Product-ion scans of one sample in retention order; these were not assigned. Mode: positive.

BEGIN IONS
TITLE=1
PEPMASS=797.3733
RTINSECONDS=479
144.079 10
146.060 55
147.064 17
182.079 51
188.071 100
189.072 16
312.133 18
347.978 11
369.146 33
370.153 20
END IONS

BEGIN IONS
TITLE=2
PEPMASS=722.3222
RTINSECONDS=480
164.068 17
223.143 26
296.114 22
296.149 100
297.150 17
307.169 26
308.114 56
309.118 21
351.154 48
352.157 27
END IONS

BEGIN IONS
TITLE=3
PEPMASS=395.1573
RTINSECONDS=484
144.082 100
145.087 13
158.096 7
170.094 6
188.072 7
226.074 14
277.094 8
285.088 6
321.090 6
372.162 9
END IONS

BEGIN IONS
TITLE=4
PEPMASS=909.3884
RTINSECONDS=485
144.079 12
146.062 18
164.069 15
188.071 100
189.073 8
307.149 12
351.132 48
352.132 12
354.146 9
557.246 7
END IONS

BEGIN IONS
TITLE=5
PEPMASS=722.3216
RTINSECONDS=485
178.086 18
204.100 11
226.159 13
276.141 16
296.150 100
297.149 16
307.165 11
381.184 17
430.239 12
488.238 12
END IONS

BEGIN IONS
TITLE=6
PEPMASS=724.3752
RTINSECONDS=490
147.041 4
164.068 7
166.086 7
196.097 18
296.149 100
297.150 21
308.110 6
308.168 8
328.110 5
724.377 5
END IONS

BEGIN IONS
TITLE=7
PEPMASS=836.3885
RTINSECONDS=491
164.071 19
236.163 12
240.115 7
268.126 7
278.138 100
279.139 23
280.152 16
397.211 10
427.119 7
458.282 8
END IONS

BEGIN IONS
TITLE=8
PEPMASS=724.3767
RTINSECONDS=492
196.096 11
266.141 11
296.111 8
296.148 100
297.153 20
310.165 8
328.118 12
351.158 16
352.156 9
382.183 8
END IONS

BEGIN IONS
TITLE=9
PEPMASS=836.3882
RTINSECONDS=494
132.056 8
164.069 21
194.116 7
208.104 8
278.139 100
279.143 11
311.147 11
409.197 7
499.197 9
556.772 7
END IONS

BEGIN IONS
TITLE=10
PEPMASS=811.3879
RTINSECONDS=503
118.066 14
144.084 11
146.060 36
188.025 12
188.070 100
189.072 20
196.097 50
197.095 21
383.158 78
384.162 32
END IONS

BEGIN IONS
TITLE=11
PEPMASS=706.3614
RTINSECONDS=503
144.081 9
164.074 28
165.078 8
266.140 8
278.137 100
279.141 16
280.139 8
294.096 13
312.125 21
337.143 8
END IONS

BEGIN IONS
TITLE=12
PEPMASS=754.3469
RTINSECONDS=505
144.080 15
178.086 20
223.143 34
296.116 17
307.167 22
308.113 100
309.112 15
310.120 16
351.155 61
352.155 18
END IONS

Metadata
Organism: Psychotria acuminata
Mass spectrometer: impact
Preparation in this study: Plant extracts analysed at 10x, 20x or 100x dilution by LC-MS/MS on a Bruker impact QTOF.
Dose: 100x dilution
Material: plant extract
Title: Psychotria Plant Extracts
